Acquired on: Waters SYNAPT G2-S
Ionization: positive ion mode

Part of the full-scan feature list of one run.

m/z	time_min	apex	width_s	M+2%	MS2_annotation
204.087	6.41	5.9e3	15	-
253.195	6.41	5.5e3	15	-
349.236	6.41	5.5e3	29	-
367.135	6.41	4.1e3	20	-
279.157	6.41	3.8e3	45	-
293.136	6.41	3.2e3	33	-
295.205	6.41	3.2e3	42	-
191.107	6.41	2.6e3	24	-
283.205	6.41	2.5e3	20	-
305.173	6.41	2.4e3	45	-
327.167	6.41	2.2e3	33	-
221.115	6.41	2.1e3	33	-
163.112	6.41	1.7e3	25	-
403.229	6.49	1.6e4	17	-
344.243	6.49	1.3e4	21	-
291.120	6.49	9.4e3	20	-
413.178	6.49	8.0e3	17	-
231.137	6.49	2.0e3	32	-
295.188	6.49	1.8e3	32	-
145.101	6.49	1.7e3	61	-
302.233	6.55	5.6e5	17	-
278.175	6.55	6.6e4	24	-	C16H24NO3+
293.172	6.55	4.7e4	17	-
135.117	6.55	1.7e4	17	-
400.269	6.55	5.6e3	13	-
265.141	6.55	4.2e3	17	-
291.157	6.55	3.7e3	29	-
235.169	6.55	3.3e3	20	-
217.159	6.55	2.7e3	21	-
391.209	6.55	2.2e3	29	-
135.080	6.55	2.1e3	17	-
147.117	6.55	2.1e3	33	-
137.060	6.55	2.1e3	32	-
163.076	6.55	1.7e3	21	-
279.193	6.63	1.0e5	17	-
177.055	6.63	3.7e3	21	-
595.348	6.63	1.7e3	29	-
314.232	6.69	1.4e5	17	-
338.233	6.69	4.5e4	12	-
356.243	6.69	3.7e4	20	-
295.152	6.69	2.4e4	17	-
204.087	6.69	1.3e4	17	-
277.141	6.69	3.3e3	20	-
259.132	6.69	3.0e3	12	-
219.138	6.69	2.1e3	29	-
326.233	6.69	2.0e3	15	-
177.127	6.69	1.8e3	37	-
159.117	6.69	1.8e3	54	-
237.185	6.69	1.7e3	17	-
247.133	6.77	9.1e3	15	-
123.081	6.77	2.5e3	24	-
287.127	6.77	2.4e3	32	-
413.265	6.77	2.3e3	90	-
203.106	6.77	2.0e3	24	-
285.110	6.77	1.9e3	24	-
358.258	6.83	3.5e5	12	-
412.284	6.83	8.0e3	17	-
277.177	6.83	7.2e3	17	-
355.263	6.83	5.8e3	20	-
321.167	6.83	5.4e3	17	-
237.148	6.83	3.8e3	20	-
213.146	6.83	3.0e3	28	-
381.260	6.83	2.9e3	20	-
591.313	6.83	2.9e3	17	-
144.991	6.83	2.9e3	17	-
303.157	6.83	2.6e3	20	-
219.175	6.83	2.4e3	28	-
361.235	6.83	1.8e3	17	-
349.199	6.83	1.7e3	20	-
316.248	6.89	6.9e4	12	-
161.133	6.89	9.9e3	12	-
281.173	6.89	5.4e3	15	-
319.187	6.89	3.1e3	24	-
309.204	6.89	2.1e3	15	-
119.086	6.89	2.1e3	62	-
239.163	6.89	1.6e3	29	-
328.248	6.97	4.2e4	17	-
209.117	6.97	1.3e4	13	-
441.209	6.97	1.1e4	17	-
317.135	6.97	7.1e3	17	-
261.109	6.97	6.6e3	24	-
414.299	6.97	3.6e3	20	-
331.115	6.97	3.4e3	20	-
301.155	6.97	2.9e3	28	-
265.179	6.97	2.8e3	17	-
367.138	6.97	2.8e3	17	-
319.148	7.03	1.1e4	17	-
340.248	7.03	1.0e4	13	-
165.091	7.03	7.8e3	21	-
271.206	7.03	4.7e3	17	-
251.128	7.03	4.4e3	13	-
253.195	7.03	2.8e3	21	-
384.274	7.11	4.2e3	25	-
283.172	7.11	3.2e3	23	-
259.094	7.11	2.2e3	17	-
163.148	7.11	1.7e3	17	-
289.178	7.16	3.3e3	16	-
377.229	7.16	2.5e3	49	-
250.177	7.16	2.0e3	15	-
135.081	7.16	1.8e3	16	-
